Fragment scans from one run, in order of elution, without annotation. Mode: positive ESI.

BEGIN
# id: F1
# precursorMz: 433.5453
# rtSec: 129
#m/z,Rel. Int.
84.075,2408
146.080,2123
172.080,2612
181.098,2693
184.082,2612
192.106,2408
193.053,2408
193.109,2612
198.124,3103
204.084,1999
207.125,4162
209.083,2531
217.119,9999
221.107,3103
229.098,3591
230.101,3020
235.115,6816
248.113,3796
249.099,2163
266.120,2571
276.109,3020
285.059,2734
285.102,2734
295.113,2245
296.161,3960
303.066,3264
314.168,3999
315.176,2531
318.156,2817
322.174,3549
324.143,2041
328.134,2571
332.668,2163
363.183,3225
371.049,2367
378.134,2285
END

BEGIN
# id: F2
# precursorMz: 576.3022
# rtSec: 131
#m/z,Rel. Int.
148.049,923
165.093,939
167.121,857
195.066,989
207.102,840
209.091,857
209.141,956
211.144,1202
217.075,1136
217.121,8847
221.100,1763
222.150,1120
226.116,923
235.113,1582
252.144,1763
266.082,939
266.124,8022
267.127,2470
272.149,840
277.092,1219
285.126,1169
297.159,824
302.161,840
313.204,857
314.169,9999
315.164,1417
316.154,1070
339.197,840
363.177,2536
397.231,890
406.219,857
432.213,906
477.256,906
500.244,1483
518.265,890
556.278,840
END

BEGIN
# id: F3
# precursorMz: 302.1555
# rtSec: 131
#m/z,Rel. Int.
84.040,4222
115.084,4222
130.049,5911
136.080,9999
171.109,3441
188.038,2078
188.066,3116
199.107,3314
205.091,2662
216.095,1494
220.099,3314
226.105,2793
227.102,6755
233.086,2208
233.131,3247
237.223,4155
243.170,3508
244.124,1689
261.101,2403
275.056,1623
279.155,3961
283.100,2598
283.146,3183
284.100,1948
295.069,2533
297.196,3053
299.890,2922
END

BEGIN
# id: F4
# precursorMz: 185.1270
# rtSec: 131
#m/z,Rel. Int.
86.095,987
112.108,633
140.100,216
143.954,586
159.964,1712
185.125,9999
END

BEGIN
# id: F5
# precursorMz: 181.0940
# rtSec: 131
#m/z,Rel. Int.
97.969,7458
108.955,2796
123.045,4745
131.978,5337
158.968,3643
159.968,9999
END

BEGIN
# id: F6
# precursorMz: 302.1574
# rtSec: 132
#m/z,Rel. Int.
84.033,2363
90.976,2590
101.077,1817
130.052,4636
136.076,3454
147.064,1772
147.078,2727
147.114,1637
148.065,1772
164.075,2273
166.086,1909
169.133,5043
185.124,2546
187.074,2046
187.106,1227
197.127,9999
209.136,2546
215.126,1637
227.102,5546
229.097,2228
233.140,3864
233.209,1000
244.123,8227
245.141,1545
261.122,2181
267.241,1682
288.198,1455
295.066,2091
302.155,7909
END

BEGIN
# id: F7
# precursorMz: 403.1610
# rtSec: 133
#m/z,Rel. Int.
111.076,1606
128.079,995
151.967,882
162.092,1471
195.086,1131
240.145,792
244.126,656
265.045,1267
284.179,905
303.078,1177
305.143,1177
320.036,1131
321.140,995
329.159,973
354.154,814
369.175,1041
403.162,9999
END

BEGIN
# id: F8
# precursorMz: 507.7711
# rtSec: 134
#m/z,Rel. Int.
163.084,958
170.030,871
183.150,993
195.074,801
195.110,697
209.092,1097
209.113,1428
213.102,1185
217.115,6342
218.126,906
221.104,940
226.110,923
235.117,2091
239.134,801
249.102,923
250.092,889
250.111,1063
266.124,3432
283.111,767
300.151,1586
314.169,9999
315.164,2595
318.999,767
339.198,714
345.118,1132
345.181,732
346.154,1498
390.720,767
394.172,732
400.218,993
413.231,784
474.202,1359
475.216,871
476.245,1324
491.235,1620
495.210,732
END

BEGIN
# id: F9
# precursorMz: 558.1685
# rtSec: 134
#m/z,Rel. Int.
120.073,3278
136.069,2090
169.096,2131
171.024,2131
180.059,2500
181.102,1394
200.038,1721
206.094,2541
209.078,1681
213.104,1926
218.121,1763
221.135,2049
229.011,2171
229.078,1803
230.147,2295
245.080,1968
245.109,3195
246.030,1557
256.165,2213
257.166,1557
272.073,2090
302.066,1681
329.141,1681
329.214,4631
331.198,2049
339.271,1598
343.224,3401
375.126,1598
380.288,1721
386.998,1557
393.096,1311
398.040,2090
498.735,2788
540.149,1557
555.359,3278
558.169,9999
END

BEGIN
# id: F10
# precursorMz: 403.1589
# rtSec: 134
#m/z,Rel. Int.
91.051,1276
95.059,571
136.072,1009
147.081,1162
156.069,1142
158.136,838
175.095,1142
185.124,1276
217.133,1238
227.006,933
251.082,838
256.159,1067
259.117,914
260.146,609
282.175,1333
300.136,952
339.203,762
339.223,609
346.188,1315
403.159,9999
END

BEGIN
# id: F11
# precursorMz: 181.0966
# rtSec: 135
#m/z,Rel. Int.
126.065,929
181.095,9999
END

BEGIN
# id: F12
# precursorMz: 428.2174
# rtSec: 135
#m/z,Rel. Int.
101.070,2795
104.054,1516
120.067,1422
167.093,1351
180.111,2440
182.084,1304
183.147,3127
199.113,1611
209.089,1351
217.117,9999
218.124,2440
226.115,1398
233.128,1279
235.131,1422
251.090,1279
253.073,1516
258.114,1422
266.129,5048
268.131,1659
269.108,2369
270.110,1634
296.156,2512
302.146,1848
314.168,2228
315.153,1825
315.183,1966
328.138,1588
345.175,1966
363.181,2394
377.658,1825
391.175,1470
393.176,1445
397.161,2724
413.185,1611
422.220,1588
422.888,1351
END

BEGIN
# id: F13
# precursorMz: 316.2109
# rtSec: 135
#m/z,Rel. Int.
102.090,6103
120.085,1697
130.047,2383
169.134,1769
181.096,2165
185.127,1444
187.104,1407
201.112,3574
209.104,2058
233.063,1553
244.104,2021
244.128,1083
269.140,1877
283.138,758
292.098,1769
305.127,1877
307.063,1877
309.182,1877
316.212,9999
END

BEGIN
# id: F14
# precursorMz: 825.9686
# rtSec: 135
#m/z,Rel. Int.
227.936,526
234.916,447
236.960,570
243.892,526
245.892,794
253.018,380
261.911,1052
263.904,783
272.938,615
317.005,615
337.905,403
338.983,380
339.867,850
351.969,526
355.919,671
447.887,548
447.923,425
448.932,492
451.946,559
489.048,447
499.894,503
548.954,861
549.167,593
581.827,615
581.944,1085
582.886,403
599.945,425
628.377,447
642.258,392
693.948,604
693.986,514
695.931,615
695.964,537
758.183,414
807.279,503
825.971,9999
END

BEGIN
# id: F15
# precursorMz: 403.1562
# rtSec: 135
#m/z,Rel. Int.
119.994,747
130.105,1512
176.028,961
181.132,729
226.115,587
226.158,392
243.140,818
244.122,427
244.163,943
285.056,890
297.170,569
302.096,498
302.156,551
319.153,409
331.057,623
332.210,605
344.064,623
403.156,9999
END

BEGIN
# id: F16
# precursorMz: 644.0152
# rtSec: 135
#m/z,Rel. Int.
166.058,2727
217.115,7011
226.126,1610
241.111,1377
251.105,1142
252.087,1350
261.134,1169
266.131,1714
269.110,4077
276.098,1610
314.172,9999
339.184,1610
346.150,1350
352.163,1039
354.149,1039
356.172,1324
363.174,1142
363.203,1481
378.040,1142
382.206,1091
386.972,1169
391.174,1637
392.182,1195
413.275,2026
414.183,1142
416.946,1065
462.719,1896
486.216,1428
500.172,1532
534.121,1221
543.295,1844
613.270,1299
632.272,1299
641.289,1039
642.318,2676
644.007,5375
END

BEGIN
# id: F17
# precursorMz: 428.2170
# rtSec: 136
#m/z,Rel. Int.
84.043,1817
110.077,2605
115.082,1434
120.068,1293
160.093,1273
162.089,1656
163.104,1717
166.055,2949
183.143,2910
199.078,1293
199.104,3554
217.116,9999
218.125,1576
235.121,2424
243.102,1293
252.084,2344
252.139,2363
256.102,1474
266.123,3252
269.109,4929
276.113,1333
277.113,1474
287.126,1192
296.158,2888
314.167,3293
322.191,1313
324.661,2746
325.158,1252
363.188,1354
379.150,2121
391.177,1838
397.167,2282
399.179,1616
413.227,1172
420.729,1515
426.161,1373
END

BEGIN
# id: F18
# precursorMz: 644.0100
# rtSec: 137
#m/z,Rel. Int.
166.064,1278
195.108,3047
196.114,1130
197.094,1572
217.110,1351
218.005,835
235.117,1671
241.090,1572
241.114,1081
248.106,2998
252.083,2556
269.105,4816
294.154,860
314.113,1204
314.165,5849
315.169,1254
321.209,1204
333.153,1130
335.179,1229
335.652,884
337.013,909
340.219,934
346.135,958
364.165,1007
373.157,884
397.162,1499
399.177,1867
431.297,860
462.288,1621
465.231,884
525.280,884
573.325,1744
574.316,1105
632.280,1450
642.331,2064
644.002,9999
END

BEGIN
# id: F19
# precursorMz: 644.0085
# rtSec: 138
#m/z,Rel. Int.
101.062,1426
136.095,1742
167.002,905
195.108,950
217.116,1538
222.116,1131
235.119,3869
237.111,928
248.119,2149
250.096,1086
252.075,814
253.090,1086
254.147,1131
256.084,1041
266.124,2375
269.108,2534
294.123,1018
297.176,1199
300.143,1177
314.168,3462
315.173,860
374.135,1516
380.150,837
391.173,1877
397.170,950
406.157,837
433.218,973
456.188,1086
526.239,860
528.204,1177
543.148,973
573.233,2217
626.261,882
641.817,1855
642.334,1402
644.015,9999
END

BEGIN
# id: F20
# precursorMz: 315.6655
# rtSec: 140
#m/z,Rel. Int.
85.050,3576
101.069,2805
109.075,1423
120.085,1830
129.102,732
130.057,1788
131.053,3049
170.114,2073
181.136,2479
194.122,1423
197.131,3374
199.108,2317
200.106,1423
205.097,3454
217.119,1910
222.122,7441
226.170,813
229.998,1830
231.151,4553
239.152,2519
240.133,9999
241.109,1544
241.141,3008
244.125,2602
245.084,1708
245.130,3698
246.120,2519
262.143,2114
291.017,1382
309.191,2763
313.850,1178
END

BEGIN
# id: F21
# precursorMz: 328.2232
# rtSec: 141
#m/z,Rel. Int.
118.073,508
123.121,1872
130.046,1618
159.115,1809
169.143,1206
183.153,2444
195.116,920
197.134,2126
200.092,1174
211.130,1016
213.157,1238
216.137,1047
229.150,3427
268.285,1269
272.235,1555
285.247,1016
286.287,1523
298.270,635
309.182,1142
310.103,1142
319.158,2539
322.214,889
328.228,9999
END

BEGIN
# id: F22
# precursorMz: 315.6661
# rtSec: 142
#m/z,Rel. Int.
84.044,4074
102.054,8163
115.076,909
120.079,2386
129.064,1510
129.101,1136
130.050,9999
131.047,1218
147.075,4074
169.137,1835
197.133,1704
201.123,1379
211.146,942
214.114,925
217.121,1802
223.122,990
227.103,3166
229.156,2419
230.172,909
240.101,1704
240.135,3344
241.132,1461
244.127,5063
245.120,1006
246.117,974
251.149,1006
254.144,1152
255.035,1055
260.138,1006
272.145,990
280.104,1071
293.160,1169
304.165,1461
307.152,990
309.186,909
END

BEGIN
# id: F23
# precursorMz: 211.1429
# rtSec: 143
#m/z,Rel. Int.
114.091,959
125.983,884
166.116,274
183.149,1382
193.120,573
211.141,9999
END

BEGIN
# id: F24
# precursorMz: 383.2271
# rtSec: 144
#m/z,Rel. Int.
101.071,4191
110.070,5703
155.080,3952
156.082,1432
166.059,1565
171.112,1857
181.098,2096
184.144,1644
213.119,2705
215.129,1592
217.114,6606
218.117,1990
218.142,1644
219.117,2307
222.107,1565
226.110,1485
235.120,1432
240.165,3845
247.118,2015
249.096,5253
264.118,1432
266.125,9999
268.170,4323
269.136,1671
272.164,5014
275.126,1538
284.133,1485
285.131,3554
286.180,1485
296.164,2281
297.167,2254
314.182,1857
315.147,1617
345.160,2307
346.148,1459
363.174,2944
END

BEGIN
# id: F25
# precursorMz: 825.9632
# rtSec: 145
#m/z,Rel. Int.
201.912,705
226.891,872
234.940,671
236.960,755
237.970,956
245.894,3808
254.976,990
263.897,1711
265.910,906
266.883,721
339.883,1426
363.177,1040
368.123,1141
383.169,671
388.928,755
399.212,822
406.073,806
417.920,1158
421.940,638
421.978,705
447.143,788
447.919,654
469.928,671
471.915,973
487.921,822
517.093,688
540.626,755
581.898,1174
581.932,1258
583.919,1611
674.099,738
693.952,1577
695.964,788
737.319,872
763.345,705
825.961,9999
END

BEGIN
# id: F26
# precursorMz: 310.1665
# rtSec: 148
#m/z,Rel. Int.
104.052,9999
105.048,1554
120.077,912
129.099,2252
181.092,446
209.108,990
217.134,738
226.168,641
227.154,990
234.138,815
238.134,349
244.165,9687
245.119,951
245.164,796
251.109,874
256.139,544
300.175,1844
301.170,660
END

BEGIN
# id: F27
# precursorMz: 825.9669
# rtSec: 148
#m/z,Rel. Int.
245.888,929
246.879,630
246.913,735
247.887,1034
266.877,765
267.901,735
270.131,884
284.105,884
287.875,644
321.092,1080
321.940,690
337.896,704
339.884,779
341.936,630
355.888,1019
363.183,690
375.912,914
378.912,795
405.177,600
411.933,704
419.241,600
455.180,1019
455.953,600
465.975,630
469.916,1110
563.912,615
565.322,630
566.156,630
581.925,1080
583.189,660
615.260,825
677.994,615
693.946,1694
695.972,825
783.842,779
825.970,9999
END

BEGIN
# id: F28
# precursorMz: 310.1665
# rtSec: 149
#m/z,Rel. Int.
104.053,9999
105.051,572
121.082,827
129.100,608
147.116,475
181.090,535
217.131,1216
219.149,438
226.161,389
244.162,3405
246.182,280
247.174,547
269.141,596
286.115,341
289.104,292
301.156,487
END

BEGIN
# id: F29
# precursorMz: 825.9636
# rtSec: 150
#m/z,Rel. Int.
185.943,652
216.955,755
226.886,538
233.118,583
246.925,641
263.906,835
309.205,687
314.885,846
335.900,572
337.903,1648
339.940,846
343.988,561
357.899,652
368.970,503
372.979,492
449.902,469
459.103,858
467.887,492
469.915,549
470.903,572
545.955,492
557.275,492
561.806,743
561.905,503
564.130,481
577.957,503
581.924,881
581.964,1064
617.263,652
673.959,572
693.943,1007
695.930,732
720.219,492
742.259,572
823.031,801
825.969,9999
END

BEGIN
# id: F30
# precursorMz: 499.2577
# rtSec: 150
#m/z,Rel. Int.
170.969,1633
185.165,2351
199.100,1315
207.116,2112
214.113,1872
217.117,5380
218.117,2668
223.155,1673
235.114,1195
244.170,1394
248.119,2470
263.080,1554
263.136,5497
267.108,2071
270.180,1474
287.120,1712
296.182,2430
297.148,996
298.143,1514
300.152,1633
302.155,2470
314.168,9999
315.171,4343
328.141,1593
336.132,2390
341.175,1274
346.163,1712
359.211,3305
363.171,2032
387.209,1633
433.990,2032
437.226,2112
440.737,2112
446.153,1355
474.209,4980
475.818,1036
END

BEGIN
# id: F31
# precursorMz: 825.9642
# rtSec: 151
#m/z,Rel. Int.
171.086,501
190.954,797
196.867,784
225.083,720
247.885,887
247.926,681
249.915,784
252.925,681
254.934,514
256.919,475
256.971,681
265.898,643
288.000,540
295.141,617
318.038,771
335.949,540
359.898,540
369.022,514
388.938,475
441.169,874
444.262,578
445.974,591
447.924,475
453.964,578
467.937,771
522.182,527
560.131,745
561.920,874
581.933,553
583.960,540
657.975,617
676.118,501
693.941,2159
739.444,771
778.379,540
825.971,9999
END

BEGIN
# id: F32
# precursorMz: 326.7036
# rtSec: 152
#m/z,Rel. Int.
86.097,2744
129.102,700
147.080,1437
169.137,1878
182.054,608
185.135,1031
185.157,2007
186.172,1933
212.141,884
213.162,4697
214.162,737
215.140,1178
227.071,644
227.111,2817
237.014,810
244.093,718
244.129,9999
245.116,1013
249.004,994
251.109,681
254.004,755
267.102,1013
268.272,865
280.173,1105
285.269,1050
302.126,755
310.206,1031
311.209,534
END

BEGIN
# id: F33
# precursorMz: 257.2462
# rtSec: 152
#m/z,Rel. Int.
166.030,679
170.090,1925
193.137,2378
215.201,1660
219.199,1094
225.158,1622
242.186,1811
257.250,9999
END

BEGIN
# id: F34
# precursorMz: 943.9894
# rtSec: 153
#m/z,Rel. Int.
216.084,1608
233.121,1550
379.196,1374
396.051,1959
397.200,1433
407.135,1374
438.169,1053
450.221,1228
461.973,760
468.209,1374
475.151,760
489.139,1521
504.098,760
521.327,1754
522.291,1374
524.258,965
537.107,731
540.734,2106
553.995,906
565.995,2309
570.280,965
693.996,1813
724.424,351
732.282,936
732.664,1492
737.202,702
782.428,555
790.007,1345
811.917,1257
841.062,877
882.839,643
891.034,497
909.736,1111
944.001,9999
END

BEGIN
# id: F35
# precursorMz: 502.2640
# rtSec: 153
#m/z,Rel. Int.
120.075,942
169.082,729
171.112,942
186.130,663
191.132,729
206.046,583
217.126,769
222.124,1233
229.136,623
240.136,3381
250.906,583
257.112,676
261.162,610
263.134,4323
285.118,796
295.081,902
302.169,729
314.173,2453
315.172,782
316.166,637
324.169,835
328.155,743
359.205,1578
361.194,835
369.187,1127
370.181,583
379.142,676
387.105,889
387.204,5053
388.201,849
425.233,610
453.238,1180
469.328,583
496.261,663
500.155,663
502.267,9999
END

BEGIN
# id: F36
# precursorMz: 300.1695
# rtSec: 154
#m/z,Rel. Int.
90.957,1896
107.049,765
116.070,9999
125.106,1651
133.062,2080
141.105,1804
153.098,1590
181.097,1712
201.135,2293
202.098,1345
203.109,1376
212.155,2263
217.135,1070
239.235,2018
240.141,4433
240.237,1162
240.303,459
250.028,550
257.247,2722
258.235,1560
265.146,1040
275.279,1162
276.263,1009
276.897,1284
285.904,1804
END

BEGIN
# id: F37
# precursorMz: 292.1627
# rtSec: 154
#m/z,Rel. Int.
116.071,1144
181.140,2221
224.987,1045
233.126,9999
234.124,2091
244.175,3269
251.102,1372
251.140,3593
264.007,490
END

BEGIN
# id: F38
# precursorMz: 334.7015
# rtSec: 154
#m/z,Rel. Int.
84.048,2330
86.094,2588
87.100,1327
102.052,1327
124.025,1909
129.090,2136
130.051,4206
133.038,1683
146.061,1974
147.052,1586
147.077,9999
148.066,2427
148.080,2685
164.103,1974
170.046,3430
171.111,2751
183.147,9643
192.108,1618
211.147,6567
212.146,3398
218.089,1586
221.095,1586
223.154,1521
231.095,4594
242.073,1780
248.127,6860
249.153,2103
250.097,1877
272.165,1359
278.157,2588
294.180,3366
307.061,1844
308.198,2071
313.111,5341
313.201,1423
331.117,8998
END

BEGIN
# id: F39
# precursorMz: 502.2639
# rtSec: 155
#m/z,Rel. Int.
116.071,668
159.072,548
166.051,735
194.098,722
217.121,989
222.127,561
223.115,1042
230.157,508
232.115,842
234.107,709
237.100,709
240.133,601
241.053,668
247.076,909
258.167,575
263.130,615
264.148,641
295.079,561
314.175,989
315.182,668
319.096,641
323.178,615
344.090,842
347.119,1069
359.206,829
360.210,641
369.154,535
370.207,615
387.196,2981
388.202,722
389.709,842
440.299,588
454.322,949
455.166,815
457.161,575
502.267,9999
END

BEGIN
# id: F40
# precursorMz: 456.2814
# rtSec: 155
#m/z,Rel. Int.
114.084,8532
116.074,6263
133.058,5199
159.086,5597
169.097,6532
169.130,6930
183.145,6930
185.088,3465
186.060,2532
186.167,9999
197.129,5064
217.071,6800
221.108,6666
231.083,4666
233.079,6930
242.145,5597
244.133,9731
244.165,7597
245.052,6398
253.174,6398
265.111,3733
316.174,6532
325.198,7064
326.170,5064
333.161,7865
339.222,5999
340.191,5199
354.289,2133
357.219,4400
358.216,4000
394.233,4266
417.157,4400
428.254,8666
433.126,5999
440.256,4930
446.261,5333
END

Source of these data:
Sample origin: Staphylococcus aureus
Mass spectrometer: maXis
Material: bacterial isolate extract
Extract: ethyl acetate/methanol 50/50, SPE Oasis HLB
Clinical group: atopic dermatitis
Dataset: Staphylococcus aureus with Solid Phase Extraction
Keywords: metabolomics, LC-MS
MassIVE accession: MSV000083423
